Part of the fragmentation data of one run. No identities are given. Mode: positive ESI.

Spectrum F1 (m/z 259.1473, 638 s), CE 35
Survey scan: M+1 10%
77.8853	6
171.1169	6
203.1065	9
212.9606	13
212.9763	100
217.1587	12
235.9923	94
253.9677	6

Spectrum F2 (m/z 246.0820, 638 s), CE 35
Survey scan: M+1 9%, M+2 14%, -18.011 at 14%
101.0087	4
119.0191	34
137.0296	10
143.0189	7
145.0348	8
157.0347	29
161.0296	10
163.0453	6
175.0453	19
178.9628	4
181.0557	4
196.9734	17
205.0558	22
222.9524	3
223.0662	100
241.0767	34
246.0822	28

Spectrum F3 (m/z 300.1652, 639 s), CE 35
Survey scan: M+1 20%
50.0173	42
57.0264	42
57.9773	41
62.0606	47
71.9136	40
102.8728	44
122.8693	43
158.0169	47
171.9773	44
250.9445	50
253.9522	68
254.0016	65
264.7058	51
268.9556	100
269.3159	61

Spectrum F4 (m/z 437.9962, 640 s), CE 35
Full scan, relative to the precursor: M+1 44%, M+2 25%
59.9159	24
132.1613	25
227.0386	29
237.8439	25
238.7628	28
274.9602	100
379.3905	25
394.1004	29

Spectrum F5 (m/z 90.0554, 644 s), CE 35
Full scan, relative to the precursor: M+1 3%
62.8959	3
62.8978	3
64.9751	3
72.0814	11
74.0419	3
74.0595	3
85.0952	2
90.0555	100

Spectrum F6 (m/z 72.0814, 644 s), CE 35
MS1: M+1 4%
53.0394	1
55.0550	23
56.0502	1
57.0581	8
72.0815	100

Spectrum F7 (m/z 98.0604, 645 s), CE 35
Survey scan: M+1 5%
56.9656	100
70.0658	24
98.0605	72

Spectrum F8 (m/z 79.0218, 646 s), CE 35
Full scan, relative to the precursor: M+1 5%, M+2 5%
61.0114	17
62.0192	4
62.9907	2
63.9985	45
79.0219	100

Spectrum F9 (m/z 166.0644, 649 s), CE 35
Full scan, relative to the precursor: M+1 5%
82.0144	8
84.0120	10
100.0248	79
102.0224	100
118.0353	56
119.0360	3
120.0145	32
120.0328	77
123.0406	5
125.0381	13
138.0250	13
138.0431	4
141.0512	7
143.0303	97
143.0485	15
161.0409	38

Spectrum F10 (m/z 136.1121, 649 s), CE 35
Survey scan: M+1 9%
121.0889	2
136.1122	100

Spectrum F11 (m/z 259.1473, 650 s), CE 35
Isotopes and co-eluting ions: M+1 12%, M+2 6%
60.9739	5
102.9156	6
115.1266	5
128.9537	6
189.1638	7
205.1764	6
209.0943	6
209.9678	9
212.9763	100
217.1589	14
217.9812	8
235.9549	7
235.9920	85

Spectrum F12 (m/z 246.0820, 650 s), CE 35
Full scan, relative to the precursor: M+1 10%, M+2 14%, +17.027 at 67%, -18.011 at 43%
119.0192	39
128.9538	7
137.0296	8
143.0190	7
145.0348	9
157.0347	27
161.0296	12
163.0456	5
175.0452	21
178.9629	8
196.9735	30
205.0559	20
219.9564	9
219.9890	6
222.9530	8
223.0663	100
241.0770	39
246.0823	29

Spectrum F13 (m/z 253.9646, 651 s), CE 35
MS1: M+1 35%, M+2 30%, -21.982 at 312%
69.8943	4
190.0232	8
208.0336	14
212.9383	100
226.0439	6
230.9487	86
231.0499	12
248.9471	18
253.9647	19

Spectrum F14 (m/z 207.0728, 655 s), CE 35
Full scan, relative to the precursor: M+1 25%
63.0613	30
63.0633	23
79.9462	25
89.9869	26
100.0246	42
118.0355	40
133.0746	25
143.0304	100
151.1687	29
166.0461	33
184.0436	87
198.9714	77

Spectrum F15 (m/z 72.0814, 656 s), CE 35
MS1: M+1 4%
53.0394	1
55.0550	23
56.0503	1
57.0581	8
72.0815	100

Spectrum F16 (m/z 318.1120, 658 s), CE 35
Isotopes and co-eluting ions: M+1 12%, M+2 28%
201.0069	10
219.0173	6
230.0333	10
248.0439	49
254.0336	30
268.0486	9
270.0648	20
272.0434	17
272.0799	15
273.1381	4
286.0590	5
288.0748	19
290.0906	74
294.9237	7
295.0960	60
312.9345	6
313.1067	100
318.1127	20

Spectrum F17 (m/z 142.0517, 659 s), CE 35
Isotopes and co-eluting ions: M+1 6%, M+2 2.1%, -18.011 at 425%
62.8926	12
70.9610	16
70.9989	15
71.0354	14
74.0907	14
74.1071	19
78.8828	14
96.0531	35
100.0249	16
136.9966	100

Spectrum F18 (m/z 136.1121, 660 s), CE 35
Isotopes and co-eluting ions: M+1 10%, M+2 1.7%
121.0888	2
136.1122	100

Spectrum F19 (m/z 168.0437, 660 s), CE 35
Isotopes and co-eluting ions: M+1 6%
84.0123	7
102.0223	69
109.0765	14
120.0327	62
121.9936	11
122.0119	31
125.0382	6
126.0777	4
138.0544	4
140.0042	12
140.0221	15
143.0488	7
145.0096	32
145.0278	100
151.1229	4
163.0201	34
163.0384	30
168.0438	17

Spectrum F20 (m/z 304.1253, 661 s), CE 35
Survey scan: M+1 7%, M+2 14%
166.0824	8
184.0935	8
207.0854	20
208.0569	5
208.0932	8
226.1039	19
233.0556	10
235.1039	28
236.9533	94
237.1196	44
238.1035	14
252.9310	6
255.1303	8
263.0992	6
277.9460	19
281.1095	100
299.1198	11
304.1254	8

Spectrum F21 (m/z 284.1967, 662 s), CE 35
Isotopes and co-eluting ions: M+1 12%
126.1551	23
128.9541	36
152.0567	52
218.7548	100
239.1391	87
252.9780	30

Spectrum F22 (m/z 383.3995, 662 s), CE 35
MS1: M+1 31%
98.0189	17
132.9149	17
147.9614	17
193.1342	32
216.9656	100
266.9573	58
273.2052	22
290.9223	21
290.9383	22
301.9753	24
308.9351	22

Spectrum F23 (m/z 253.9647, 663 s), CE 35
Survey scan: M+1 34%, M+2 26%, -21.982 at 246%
212.9384	84
218.7582	12
230.9489	100
248.9469	25
253.9646	22

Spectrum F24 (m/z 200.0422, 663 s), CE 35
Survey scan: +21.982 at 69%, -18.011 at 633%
57.0660	13
113.1077	46
120.8774	17
132.9660	15
136.0000	28
150.9768	35
152.9742	38
153.0094	14
154.0106	40
159.0160	21
176.9514	27
176.9805	21
177.0264	100
189.8529	17
194.9869	72
200.0421	16

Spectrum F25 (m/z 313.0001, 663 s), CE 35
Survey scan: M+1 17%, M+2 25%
91.0548	100
134.9990	23
149.0239	35
153.0091	16
158.0153	38
176.0257	49
181.0309	19
193.1336	28
199.0422	23
217.0576	92
246.2466	14
273.1765	18
286.9066	53
289.9253	21
289.9406	39
301.9961	23
304.9169	55
307.9378	16

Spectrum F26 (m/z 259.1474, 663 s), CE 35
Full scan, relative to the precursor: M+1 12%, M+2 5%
57.0705	5
77.9488	5
128.0928	5
154.1633	5
171.1074	5
188.9362	5
194.9503	6
194.9646	6
209.9677	6
212.9763	100
217.1588	11
230.9873	10
235.9554	5
235.9921	83
253.9696	7

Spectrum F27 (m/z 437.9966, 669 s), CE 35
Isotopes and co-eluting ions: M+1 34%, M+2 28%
51.9644	14
61.0399	16
81.0511	16
107.9670	15
111.0118	18
117.1435	15
125.9216	16
146.9070	16
211.1754	16
224.7743	16
227.0317	22
239.1494	25
274.9592	100

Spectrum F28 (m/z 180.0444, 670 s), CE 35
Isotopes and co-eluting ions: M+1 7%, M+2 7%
116.9885	4
134.9989	82
153.0094	100
158.0149	33
176.0255	51

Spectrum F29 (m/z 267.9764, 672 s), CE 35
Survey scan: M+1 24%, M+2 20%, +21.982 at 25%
80.0958	33
136.0619	100
139.1231	59
143.9171	42
159.0157	33
165.1170	37
174.9911	53
175.9754	35
183.1521	35
193.0227	83
208.1811	41
219.8800	34
227.0170	42

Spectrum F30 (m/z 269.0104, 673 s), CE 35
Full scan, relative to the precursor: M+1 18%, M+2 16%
59.0481	11
73.0914	13
93.0768	9
128.9538	37
134.9991	19
153.0097	38
158.0150	63
175.1274	10
176.0255	100
181.0307	14
199.0419	35
228.9156	11

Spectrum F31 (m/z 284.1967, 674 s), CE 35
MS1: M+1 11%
59.0029	34
63.0919	30
67.0923	29
67.9535	31
106.9053	27
126.8679	32
128.9540	46
152.0567	52
208.9671	48
235.9954	35
239.1396	100
278.0724	35

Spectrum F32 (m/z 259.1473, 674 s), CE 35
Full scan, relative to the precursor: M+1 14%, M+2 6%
57.0707	6
69.0321	4
156.0225	4
193.2172	4
209.9671	10
212.9762	100
217.1583	6
230.9864	6
230.9981	4
235.9921	89
253.9695	9

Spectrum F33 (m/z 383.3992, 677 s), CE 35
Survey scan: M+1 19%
78.0470	41
139.0903	36
193.1335	74
266.9573	100
267.9596	48
272.9269	40
284.9312	55
290.9243	41
315.2995	39

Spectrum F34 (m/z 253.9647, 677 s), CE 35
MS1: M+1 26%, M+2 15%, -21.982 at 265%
63.0833	4
74.0787	4
80.9062	4
91.9219	3
117.0509	3
128.8539	3
138.1059	4
198.9500	10
212.9385	86
216.9606	8
227.9756	8
230.9488	100
231.0160	4
232.0993	4
248.9473	27
253.9653	17

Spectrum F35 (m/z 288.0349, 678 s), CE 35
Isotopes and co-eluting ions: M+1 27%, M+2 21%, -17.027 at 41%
212.9760	12
219.1117	6
223.9917	9
235.9596	5
242.0029	100
247.0082	7
260.0134	8
264.9861	11
265.0189	79
288.0348	14

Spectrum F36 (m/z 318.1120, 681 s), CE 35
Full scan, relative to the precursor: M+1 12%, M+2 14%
201.0069	7
214.8566	39
219.0171	8
230.0333	11
248.0438	44
254.0337	21
268.0487	6
270.0647	13
272.0437	12
272.0806	16
286.0594	6
288.0752	15
290.0907	71
294.9231	5
294.9460	12
295.0959	73
313.1067	100
318.1123	15

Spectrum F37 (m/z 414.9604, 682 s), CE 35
62.9306	27
68.0087	26
71.9508	28
92.1241	29
119.0859	83
129.9795	27
163.7987	28
172.1810	27
197.0070	28
275.2963	30
292.9493	100
310.9240	65
381.3738	31
388.9876	33
396.9074	30

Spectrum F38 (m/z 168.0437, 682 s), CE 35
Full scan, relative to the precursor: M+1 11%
78.0224	4
84.0120	6
95.0609	5
102.0223	72
104.0016	4
120.0327	52
122.0120	28
125.0381	5
140.0040	6
140.0225	14
143.0484	7
145.0096	16
145.0278	100
151.1232	4
153.0895	4
163.0200	21
163.0384	32
168.0437	13

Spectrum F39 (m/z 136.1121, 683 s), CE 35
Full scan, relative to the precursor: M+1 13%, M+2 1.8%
121.0890	2
136.1122	100

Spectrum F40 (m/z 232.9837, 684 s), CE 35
60.0815	13
65.0562	7
81.0795	10
129.0285	36
130.0319	40
142.0041	7
186.0096	11
189.1052	27
190.9570	7
191.9573	41
205.0028	7
207.0280	8
208.9668	12
209.9677	100
216.1965	61
227.9779	12
228.0021	18
232.9840	11

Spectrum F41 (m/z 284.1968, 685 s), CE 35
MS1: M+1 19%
103.9041	18
127.8254	22
152.0566	40
162.9575	19
178.0169	18
208.9672	36
218.7676	91
235.9946	23
239.1390	100
284.1950	28

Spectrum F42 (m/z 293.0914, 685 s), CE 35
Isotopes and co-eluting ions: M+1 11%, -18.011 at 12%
100.0762	4
185.0230	21
201.0187	3
203.0338	5
226.0858	7
270.0758	50
288.0582	3
288.0862	100
293.0919	4

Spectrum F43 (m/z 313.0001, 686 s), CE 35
52.0337	11
91.0548	100
128.9540	14
149.0235	39
153.0099	15
158.0148	19
176.0257	34
193.1339	30
199.0418	18
217.0459	15
217.0583	74
247.7722	13
271.9291	14
275.9516	25
286.9066	42
286.9237	13
289.9412	14
304.9167	35

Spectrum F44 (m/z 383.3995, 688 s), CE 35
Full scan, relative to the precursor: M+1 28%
77.9826	37
91.0071	40
119.1435	37
125.1299	33
128.1604	31
156.8738	31
163.9850	35
193.1328	39
218.9800	34
242.9606	36
248.9466	61
266.9575	100
267.9582	32
313.1757	41
342.9605	60

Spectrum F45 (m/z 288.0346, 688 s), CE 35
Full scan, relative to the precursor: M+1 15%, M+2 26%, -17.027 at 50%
212.9764	9
218.0432	3
218.0560	8
223.9921	10
235.9590	5
239.9874	3
242.0030	100
247.0083	8
260.0139	4
264.9855	13
265.0190	77
288.0345	11

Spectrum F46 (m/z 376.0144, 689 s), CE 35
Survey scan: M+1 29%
76.9031	56
163.0112	61
193.9524	73
206.9929	64
227.0341	81
238.9515	100
344.7824	68

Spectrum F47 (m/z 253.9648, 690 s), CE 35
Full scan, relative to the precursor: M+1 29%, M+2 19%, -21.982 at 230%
96.0670	4
189.9733	3
198.9502	5
212.9384	81
230.9488	100
248.9472	26
253.9650	18

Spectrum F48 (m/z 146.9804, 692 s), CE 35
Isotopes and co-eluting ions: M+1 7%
64.9279	13
123.9646	100
146.9802	17

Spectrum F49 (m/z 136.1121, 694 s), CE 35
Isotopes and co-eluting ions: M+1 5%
121.0889	2
136.1123	100

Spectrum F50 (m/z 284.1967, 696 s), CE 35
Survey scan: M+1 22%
66.0146	31
66.0264	38
78.9577	32
79.1033	36
152.0571	56
160.1063	33
161.8981	37
176.8745	33
208.9673	37
209.1460	33
220.2045	38
235.9952	43
239.1393	100
252.1580	36
261.0251	55
276.0010	38

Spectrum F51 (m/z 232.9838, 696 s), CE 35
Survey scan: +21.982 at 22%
60.0465	5
63.0509	5
129.0288	12
130.0317	11
152.1573	6
157.1089	6
159.8425	6
187.0957	5
189.1057	7
191.9572	41
206.9346	6
208.9678	14
209.9679	100
216.1753	12
216.1884	38
227.9784	9
232.9839	15

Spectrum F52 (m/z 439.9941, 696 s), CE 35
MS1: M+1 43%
63.0304	67
76.9664	82
120.9143	71
143.8673	87
227.0330	60
276.9572	100
310.1207	70
346.0808	74

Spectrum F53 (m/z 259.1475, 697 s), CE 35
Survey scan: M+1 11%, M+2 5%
52.9759	4
156.0227	5
156.1067	5
161.0957	5
171.1175	6
173.8822	5
194.9502	5
209.9678	9
212.9762	100
219.0199	16
230.9866	5
235.9923	93

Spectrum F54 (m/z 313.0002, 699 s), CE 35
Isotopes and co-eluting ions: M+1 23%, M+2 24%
65.0607	11
65.9540	11
91.0547	100
134.9989	25
149.0236	34
153.0096	19
158.0151	33
176.0259	59
181.0312	23
193.1342	21
196.9844	17
199.0418	25
212.9360	13
286.9065	45
289.9397	42
304.9169	44
307.9375	20
307.9808	15

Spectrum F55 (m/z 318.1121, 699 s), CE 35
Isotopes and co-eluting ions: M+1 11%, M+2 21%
201.0068	5
219.0174	9
230.0334	12
248.0438	47
254.0334	22
268.0496	5
270.0647	14
270.2807	5
272.0440	14
272.0806	14
286.0596	5
288.0745	17
290.0908	68
294.9251	7
294.9453	4
295.0959	66
313.1067	100
318.1120	14

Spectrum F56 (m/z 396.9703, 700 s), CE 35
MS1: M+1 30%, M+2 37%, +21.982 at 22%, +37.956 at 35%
94.0322	16
162.1858	17
191.0054	18
192.9895	48
195.8751	24
211.0003	33
216.0052	29
218.7802	100
264.9780	18
318.7485	19
326.8859	24
332.9821	24
350.9930	44
370.8971	30
388.9538	19
390.9379	17

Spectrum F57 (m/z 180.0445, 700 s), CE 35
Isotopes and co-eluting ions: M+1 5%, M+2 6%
116.9887	4
134.9990	80
153.0095	100
158.0150	34
176.0256	53

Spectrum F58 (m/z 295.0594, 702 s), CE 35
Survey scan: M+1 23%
69.0455	100
248.9469	8
266.9576	22
268.9071	6
295.0592	25

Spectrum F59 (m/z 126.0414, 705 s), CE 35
61.0899	14
76.9048	18
84.9277	37
85.0515	52
101.0256	52
102.0225	100
102.9380	39
103.0197	20
103.0257	80
108.0118	100
119.0360	34
120.0328	63
120.9485	19
121.0154	56
121.0363	44

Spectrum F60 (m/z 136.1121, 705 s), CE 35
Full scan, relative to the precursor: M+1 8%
121.0889	2
136.1122	100

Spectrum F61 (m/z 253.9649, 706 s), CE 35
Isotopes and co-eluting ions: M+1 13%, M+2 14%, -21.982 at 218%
212.9386	92
219.8738	8
219.8872	4
230.9490	100
248.9474	25
253.9653	15

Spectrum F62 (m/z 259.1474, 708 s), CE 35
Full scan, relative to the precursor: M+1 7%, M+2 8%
51.9844	5
57.0514	5
69.9734	5
76.0870	5
161.0295	7
178.8785	6
189.1640	6
194.9504	10
199.1487	6
205.0020	6
209.9680	7
212.9611	14
212.9763	100
217.1586	6
219.0196	7
231.1740	9
235.9923	88

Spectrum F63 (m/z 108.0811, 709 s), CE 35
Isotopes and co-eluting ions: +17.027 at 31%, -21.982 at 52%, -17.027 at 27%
106.8653	1
108.0449	1
108.0577	4
108.0812	100

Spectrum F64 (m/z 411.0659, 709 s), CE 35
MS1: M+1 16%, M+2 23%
97.0290	4
136.0618	11
216.1869	19
250.9798	9
256.0082	21
268.9552	4
274.0186	29
292.0298	5
370.0405	14
388.0503	100
411.0663	12

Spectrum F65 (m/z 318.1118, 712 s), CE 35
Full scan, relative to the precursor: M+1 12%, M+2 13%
128.0557	5
216.0622	27
219.0173	12
230.0331	13
248.0439	46
254.0334	23
268.0487	8
270.0644	22
272.0436	18
272.0804	18
286.0585	9
288.0747	18
290.0906	83
292.9230	5
294.9237	6
295.0961	73
313.1068	100
318.1127	18

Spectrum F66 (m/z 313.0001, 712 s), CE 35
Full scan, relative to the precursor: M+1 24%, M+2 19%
91.0548	100
133.1607	16
134.9989	24
149.0235	62
153.0097	34
158.0152	29
176.0258	48
193.1335	15
199.0412	17
219.1522	73
282.9356	15
286.9065	55
289.9261	30
289.9421	30
297.9504	15
304.9173	41
307.9385	26
310.7816	16

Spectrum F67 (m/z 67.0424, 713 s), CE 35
60.3714	58
67.0424	100

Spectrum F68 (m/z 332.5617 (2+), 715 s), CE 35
97.0290	16
123.0555	100
136.0619	78
215.1616	8
232.0826	4
244.1333	4
348.0705	5
428.0365	17

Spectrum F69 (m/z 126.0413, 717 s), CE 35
70.0660	16
84.9278	34
85.0515	48
98.0653	15
101.0257	63
102.0224	100
102.9381	29
103.0258	60
109.0765	18
119.0363	48
120.0329	55
121.0154	50
121.0362	40

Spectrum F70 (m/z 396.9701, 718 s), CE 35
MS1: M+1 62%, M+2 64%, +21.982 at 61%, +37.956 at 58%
62.9534	14
86.9947	15
91.9953	17
110.8847	15
123.0558	19
127.9336	20
148.1139	17
192.9893	26
211.0005	40
216.0063	31
217.8691	100
301.9797	21

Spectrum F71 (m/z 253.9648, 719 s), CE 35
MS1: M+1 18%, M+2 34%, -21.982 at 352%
92.9563	3
151.8816	4
179.0071	14
208.0338	6
212.9383	100
227.0260	4
230.9489	97
248.9466	32
253.9642	20

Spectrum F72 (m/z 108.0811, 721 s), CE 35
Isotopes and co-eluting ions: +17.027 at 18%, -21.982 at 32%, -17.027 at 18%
71.0489	2
77.8843	1
108.0812	100

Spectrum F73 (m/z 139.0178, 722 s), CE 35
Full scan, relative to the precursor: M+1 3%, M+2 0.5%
56.9656	100
89.9602	7
97.9918	11
103.9203	9
116.0022	11
128.1189	8
134.0124	8

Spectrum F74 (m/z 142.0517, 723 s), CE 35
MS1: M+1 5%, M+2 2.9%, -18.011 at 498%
56.9656	15
65.9365	12
79.1030	13
87.8730	14
118.9674	14
136.9966	100

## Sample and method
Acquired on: Q Exactive
Preparation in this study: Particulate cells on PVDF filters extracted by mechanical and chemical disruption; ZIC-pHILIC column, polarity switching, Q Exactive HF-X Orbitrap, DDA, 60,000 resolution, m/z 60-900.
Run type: standard
Method: HILIC positive mode DDA
Material: standard mix of compounds in water
This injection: sample source: Standards; chromatography: HILIC; SeQuant ZIC- pHILIC (150 x 2.1mm,5um)
Data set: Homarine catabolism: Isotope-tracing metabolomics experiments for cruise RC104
